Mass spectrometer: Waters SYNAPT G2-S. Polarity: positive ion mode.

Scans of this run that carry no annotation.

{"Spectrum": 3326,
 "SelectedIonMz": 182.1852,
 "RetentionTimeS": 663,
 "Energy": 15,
 "peak_mz": [69.026, 83.078, 84.073, 94.058, 100.106, 182.182, 182.187],
 "h": [34, 88, 52, 47, 47, 49, 100]}

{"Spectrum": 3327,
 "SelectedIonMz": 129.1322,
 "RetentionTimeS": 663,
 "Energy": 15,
 "peak_mz": [84.073, 112.105, 113.108],
 "h": [40, 42, 100]}

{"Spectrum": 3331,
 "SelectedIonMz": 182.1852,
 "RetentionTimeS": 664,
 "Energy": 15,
 "peak_mz": [98.969, 100.105, 106.059, 152.057, 168.041, 168.046, 182.188],
 "h": [29, 37, 23, 40, 100, 19, 84]}

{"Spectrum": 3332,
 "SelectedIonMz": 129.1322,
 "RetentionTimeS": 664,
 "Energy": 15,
 "peak_mz": [78.643, 84.075, 112.130],
 "h": [21, 100, 22]}

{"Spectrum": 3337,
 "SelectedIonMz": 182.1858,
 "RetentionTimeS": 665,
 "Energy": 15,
 "peak_mz": [100.068, 140.962, 168.045, 176.086, 182.182, 182.189],
 "h": [32, 55, 40, 100, 37, 57]}

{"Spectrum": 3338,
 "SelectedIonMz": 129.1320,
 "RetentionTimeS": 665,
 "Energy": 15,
 "peak_mz": [84.075, 112.105, 112.235, 118.227],
 "h": [29, 100, 29, 42]}

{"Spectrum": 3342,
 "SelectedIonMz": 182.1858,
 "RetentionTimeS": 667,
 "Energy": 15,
 "peak_mz": [67.050, 83.078, 98.088, 100.106, 106.059, 109.061, 163.079, 165.096, 168.044, 182.184],
 "h": [86, 75, 35, 67, 54, 46, 31, 100, 37, 62]}

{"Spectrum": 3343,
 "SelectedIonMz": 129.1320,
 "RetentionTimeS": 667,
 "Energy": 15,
 "peak_mz": [77.032, 129.131],
 "h": [100, 35]}

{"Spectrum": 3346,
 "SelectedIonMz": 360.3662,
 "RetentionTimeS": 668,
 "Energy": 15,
 "peak_mz": [91.047, 110.040, 185.112, 242.120, 268.298, 269.301, 270.304, 291.277, 318.184, 360.366],
 "h": [22, 1, 2, 1, 39, 14, 2, 2, 1, 100]}

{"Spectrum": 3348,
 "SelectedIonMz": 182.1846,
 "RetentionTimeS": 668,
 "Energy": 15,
 "peak_mz": [83.080, 119.056, 121.071, 125.070, 137.104, 153.092, 170.078, 182.182, 182.186],
 "h": [34, 31, 18, 15, 75, 32, 15, 52, 100]}

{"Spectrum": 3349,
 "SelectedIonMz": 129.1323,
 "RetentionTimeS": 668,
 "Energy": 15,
 "peak_mz": [84.075, 85.399, 112.106, 124.254],
 "h": [100, 22, 24, 32]}

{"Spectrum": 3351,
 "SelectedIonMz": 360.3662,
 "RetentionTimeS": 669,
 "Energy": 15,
 "peak_mz": [91.048, 93.052, 195.087, 268.299, 269.303, 270.305, 302.065, 327.693, 349.051, 360.366],
 "h": [12, 1, 1, 45, 10, 2, 1, 1, 1, 100]}

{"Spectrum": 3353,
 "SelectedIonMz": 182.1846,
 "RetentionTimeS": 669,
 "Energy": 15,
 "peak_mz": [71.052, 83.080, 100.105, 105.037, 121.065, 182.184],
 "h": [25, 25, 77, 20, 18, 100]}

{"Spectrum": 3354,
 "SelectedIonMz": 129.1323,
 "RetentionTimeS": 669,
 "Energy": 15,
 "peak_mz": [84.075, 112.105, 129.130],
 "h": [100, 80, 52]}

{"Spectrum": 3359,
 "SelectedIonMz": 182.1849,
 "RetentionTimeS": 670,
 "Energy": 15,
 "peak_mz": [68.102, 84.072, 109.070, 137.102, 150.029, 156.074, 159.085, 169.085, 182.183, 182.186],
 "h": [59, 39, 21, 25, 35, 22, 22, 61, 51, 100]}

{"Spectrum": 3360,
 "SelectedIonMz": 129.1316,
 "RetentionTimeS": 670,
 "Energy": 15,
 "peak_mz": [84.075, 108.029, 110.092],
 "h": [38, 100, 85]}

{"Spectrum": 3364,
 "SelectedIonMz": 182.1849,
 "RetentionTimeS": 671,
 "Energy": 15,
 "peak_mz": [83.078, 100.103, 139.048, 150.034, 155.056, 157.938, 182.187],
 "h": [38, 38, 38, 100, 40, 60, 87]}

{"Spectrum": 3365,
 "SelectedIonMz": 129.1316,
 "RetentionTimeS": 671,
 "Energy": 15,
 "peak_mz": [112.105],
 "h": [100]}

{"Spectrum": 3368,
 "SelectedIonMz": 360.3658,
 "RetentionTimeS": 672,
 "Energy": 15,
 "peak_mz": [91.048, 183.088, 191.821, 235.954, 268.299, 269.302, 324.742, 327.967, 347.148, 360.366],
 "h": [15, 2, 4, 2, 58, 6, 1, 2, 2, 100]}

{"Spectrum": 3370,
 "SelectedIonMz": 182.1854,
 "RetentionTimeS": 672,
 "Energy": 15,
 "peak_mz": [70.059, 83.077, 121.068, 137.102, 140.895, 168.047, 182.184],
 "h": [21, 100, 28, 36, 75, 36, 33]}

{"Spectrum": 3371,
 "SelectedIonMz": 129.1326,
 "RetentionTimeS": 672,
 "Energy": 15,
 "peak_mz": [84.075, 112.106],
 "h": [100, 43]}

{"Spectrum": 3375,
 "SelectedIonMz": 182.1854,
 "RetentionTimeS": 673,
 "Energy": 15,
 "peak_mz": [83.078, 93.088, 121.095, 133.089, 138.102, 142.033, 168.070, 169.086, 182.185],
 "h": [64, 49, 70, 100, 40, 56, 44, 53, 53]}

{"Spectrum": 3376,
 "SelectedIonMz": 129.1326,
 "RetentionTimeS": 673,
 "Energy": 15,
 "peak_mz": [84.073, 84.233],
 "h": [100, 98]}

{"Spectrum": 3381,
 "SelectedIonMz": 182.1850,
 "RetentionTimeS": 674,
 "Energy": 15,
 "peak_mz": [70.058, 138.065, 148.060, 155.107, 166.043, 182.183],
 "h": [24, 34, 25, 36, 34, 100]}

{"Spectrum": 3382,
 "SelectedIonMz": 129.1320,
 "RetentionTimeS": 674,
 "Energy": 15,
 "peak_mz": [70.058, 112.106, 112.109, 112.289],
 "h": [100, 73, 17, 37]}

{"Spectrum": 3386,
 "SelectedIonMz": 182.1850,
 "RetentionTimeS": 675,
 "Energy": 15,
 "peak_mz": [80.042, 122.946, 124.044, 124.070, 124.991, 165.065, 168.044, 182.184],
 "h": [100, 23, 20, 39, 99, 29, 51, 30]}

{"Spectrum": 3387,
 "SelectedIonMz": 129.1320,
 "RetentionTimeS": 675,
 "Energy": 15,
 "peak_mz": [62.084, 84.075, 85.080, 112.104],
 "h": [29, 31, 67, 100]}

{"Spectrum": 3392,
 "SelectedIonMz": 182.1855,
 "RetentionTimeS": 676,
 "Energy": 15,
 "peak_mz": [80.044, 100.108, 106.060, 117.049, 167.150, 182.187],
 "h": [78, 36, 100, 18, 31, 41]}

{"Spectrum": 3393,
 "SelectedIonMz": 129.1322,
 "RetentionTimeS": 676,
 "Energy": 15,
 "peak_mz": [112.109, 114.865],
 "h": [100, 94]}

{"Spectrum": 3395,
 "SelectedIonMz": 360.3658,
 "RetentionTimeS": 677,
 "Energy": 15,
 "peak_mz": [91.048, 206.144, 232.182, 268.293, 268.299, 269.301, 269.309, 282.969, 316.214, 360.368],
 "h": [19, 2, 2, 9, 36, 8, 2, 3, 2, 100]}
